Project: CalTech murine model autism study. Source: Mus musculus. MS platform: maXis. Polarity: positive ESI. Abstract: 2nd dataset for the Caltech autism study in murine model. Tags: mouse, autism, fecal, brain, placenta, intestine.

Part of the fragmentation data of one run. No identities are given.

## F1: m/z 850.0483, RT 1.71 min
Mass  relative abundance
181.0558  11
196.0881  19
299.9340  13
315.9412  10
339.9366  13
431.9419  10
595.5272  11
675.9816  11
723.2793  10
807.8854  10
807.9970  100
809.0043  28
846.2693  11
850.0369  59

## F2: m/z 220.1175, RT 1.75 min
Mass  relative abundance
90.0550  24
98.9713  9
119.0490  9
134.9956  22
146.0601  12
153.0084  10
156.0875  16
177.0177  15
184.0395  9
186.9256  9
187.1209  12
202.1087  32
213.0899  13
220.1187  100

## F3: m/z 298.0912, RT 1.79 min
Mass  relative abundance
147.0774  24
191.0315  20
198.0631  27
202.9689  15
218.0473  20
227.0201  16
232.0508  16
243.0533  16
248.1017  22
252.1330  16
262.0780  15
275.1483  15
285.0656  16
298.0882  100

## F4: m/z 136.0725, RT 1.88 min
Mass  relative abundance
121.0860  5
136.0734  100

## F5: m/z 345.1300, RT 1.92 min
Mass  relative abundance
86.1009  11
94.0653  8
130.0650  15
169.9655  8
175.1109  10
271.1107  10
284.1373  16
285.1383  24
302.1207  20
310.0167  9
313.1237  10
313.1627  9
343.1938  16
345.1317  100

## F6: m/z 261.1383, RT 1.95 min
Mass  relative abundance
86.0951  65
99.0451  39
132.1027  100
143.1135  42
151.0556  42
167.0336  41
177.0043  97
186.0626  39
189.0770  59
195.0134  56
209.1106  49
226.1353  41
232.0743  45
239.1042  51

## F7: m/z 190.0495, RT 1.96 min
Mass  relative abundance
116.0376  5
120.0220  8
122.0113  6
145.0619  14
149.9407  8
155.1084  9
161.1306  9
163.0111  9
163.0577  12
164.1244  10
167.9758  12
172.0204  13
179.1106  15
190.0467  100

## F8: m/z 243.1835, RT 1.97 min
Mass  relative abundance
86.0933  3
102.0906  18
115.9792  2
121.1029  2
172.0700  2
173.0948  2
196.0529  2
199.1628  3
200.9816  2
212.9523  2
213.0561  2
226.1629  3
230.0393  2
243.1828  100

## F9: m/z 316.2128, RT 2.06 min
Mass  relative abundance
90.0858  20
102.0940  36
145.0651  20
149.0607  37
159.0859  23
173.1265  21
205.0896  20
216.1188  37
218.1583  20
231.1226  20
252.0859  22
277.1262  57
314.1279  20
316.2140  100

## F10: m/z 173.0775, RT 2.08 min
Mass  relative abundance
113.0592  15
138.0102  12
147.0145  28
148.9970  24
150.0092  12
155.9758  25
156.0984  24
160.0365  14
161.0119  23
161.0443  12
162.0295  11
162.0614  28
164.8610  11
173.0775  100

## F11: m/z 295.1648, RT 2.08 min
Mass  relative abundance
83.0486  11
136.0743  10
156.1035  6
193.1399  9
195.1101  33
196.0684  5
220.1096  8
223.0064  5
230.1265  5
233.7366  6
234.0927  6
293.1152  8
293.1799  5
295.1644  100

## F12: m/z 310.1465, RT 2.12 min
Mass  relative abundance
86.0972  25
121.0840  17
137.0630  16
143.1190  21
146.0261  86
206.0824  16
208.0308  18
232.0877  19
245.2338  19
249.0831  16
278.0053  16
294.1355  24
308.1183  18
310.1456  100

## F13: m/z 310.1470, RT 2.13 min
Mass  relative abundance
135.1181  6
143.1087  5
146.0250  24
172.1167  4
175.1043  5
237.0746  5
245.2246  5
263.2392  5
265.2470  5
274.0916  8
280.0996  4
292.1057  10
308.1337  8
310.1459  100

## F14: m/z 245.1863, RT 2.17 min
Mass  relative abundance
86.0961  96
87.1016  18
132.1034  27
155.1192  13
168.9845  13
176.1172  11
188.0733  11
199.0678  13
199.1043  11
208.1000  11
224.0467  16
224.0664  13
226.1462  13
245.1871  100

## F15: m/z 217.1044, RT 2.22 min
Mass  relative abundance
111.9866  10
132.9603  15
147.9643  9
150.9655  7
155.9754  10
158.9311  8
173.0708  9
173.9448  10
173.9830  18
177.0142  8
177.0891  7
195.0185  11
202.1298  11
217.1028  100

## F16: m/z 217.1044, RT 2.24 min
Mass  relative abundance
123.0809  22
136.0773  16
142.0861  28
150.9685  16
155.9736  100
157.9997  22
158.9292  20
173.0642  18
173.9838  75
174.9519  16
180.0451  25
193.1307  28
193.9792  22
195.0253  17

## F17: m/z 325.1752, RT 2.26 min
Mass  relative abundance
104.0524  6
111.0956  7
123.0439  8
135.0927  6
163.0946  7
167.0827  6
207.1105  7
208.1094  12
215.1371  6
225.1219  14
257.1569  9
315.1607  7
323.1086  7
325.1746  100

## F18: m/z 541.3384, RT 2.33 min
Mass  relative abundance
191.0694  40
248.1227  13
301.1136  11
321.9274  11
339.1118  10
376.1079  11
439.1158  10
442.4906  14
458.2682  15
459.2823  11
498.4992  19
507.4990  20
539.1670  14
541.3399  100

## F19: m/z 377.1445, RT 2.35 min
Mass  relative abundance
129.1013  14
205.1058  15
215.1465  15
221.1061  15
235.1354  14
243.0885  29
244.0885  14
268.1921  14
327.1648  15
335.1613  20
343.0551  15
360.7059  16
365.0671  16
377.1470  100

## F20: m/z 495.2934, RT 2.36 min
Mass  relative abundance
155.1185  12
159.0822  5
225.0910  20
250.1319  5
325.1661  5
353.1069  5
421.2065  4
452.2683  11
452.6731  5
466.2734  12
467.2792  6
493.2278  7
493.2877  9
495.2977  100

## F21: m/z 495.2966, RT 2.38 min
Mass  relative abundance
129.1407  6
134.0467  8
150.0586  8
170.0586  6
225.0868  10
236.0677  6
283.0764  6
340.1706  7
422.2186  9
452.2008  6
466.2684  23
467.2325  6
493.2796  16
495.2981  100

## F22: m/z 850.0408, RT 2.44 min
Mass  relative abundance
173.9920  8
206.1215  11
245.9387  8
387.1029  8
433.1479  11
655.9718  9
675.9694  9
687.3163  8
688.2079  8
710.8533  8
804.7986  8
807.9988  100
808.9968  15
850.0423  53

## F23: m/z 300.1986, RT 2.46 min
Mass  relative abundance
84.0814  4
97.1005  3
102.0892  8
123.1154  13
145.0481  5
157.0906  4
159.0642  5
161.0921  5
193.1382  76
202.1054  16
216.1201  10
266.1782  5
278.1537  5
300.1969  100

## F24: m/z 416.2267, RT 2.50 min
Mass  relative abundance
123.1189  8
136.0755  7
145.0515  8
159.0653  9
184.0502  6
202.1071  11
216.1232  63
217.1245  7
242.1382  8
398.2197  6
405.2022  6
414.1984  7
414.6680  7
416.2272  100

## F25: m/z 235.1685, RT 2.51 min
Mass  relative abundance
91.0522  9
93.0660  11
108.0806  10
119.0881  16
120.0815  8
121.1023  16
135.1158  17
146.0819  10
149.0613  11
173.1328  17
175.1499  11
217.1549  15
223.9958  11
235.1701  100

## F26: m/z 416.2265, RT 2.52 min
Mass  relative abundance
115.0368  7
123.1180  8
159.0676  8
202.1079  82
216.1190  19
217.1233  15
237.0715  7
253.1038  8
297.1500  7
300.1656  7
317.0776  7
324.9894  8
381.1975  8
416.2254  100

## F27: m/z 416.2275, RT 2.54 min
Mass  relative abundance
84.0751  13
103.0537  12
114.0648  12
116.0685  12
123.1145  14
134.0455  13
145.1118  14
201.0808  12
202.1004  32
263.0398  14
387.1245  15
392.0844  12
397.2405  12
416.2251  100

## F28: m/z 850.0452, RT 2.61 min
Mass  relative abundance
337.1186  10
368.1057  9
388.1531  11
454.0601  13
481.4979  8
553.3378  8
648.2613  10
655.9730  13
675.9784  15
807.9968  100
809.0093  9
825.2010  8
847.3796  10
850.0417  45

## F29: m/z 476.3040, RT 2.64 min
Mass  relative abundance
89.0580  16
133.0853  59
195.0177  12
198.0846  15
216.1217  33
260.1098  24
318.1695  11
356.1433  12
459.2819  79
460.2876  15
473.7881  12
474.2302  75
474.7246  12
476.3069  100

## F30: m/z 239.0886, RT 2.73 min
Mass  relative abundance
124.1058  7
153.9960  7
158.0128  8
176.1160  10
177.1028  10
178.0820  10
195.0075  9
211.0708  11
211.0957  12
220.0986  8
221.0920  8
227.0975  10
228.1859  9
239.0866  100
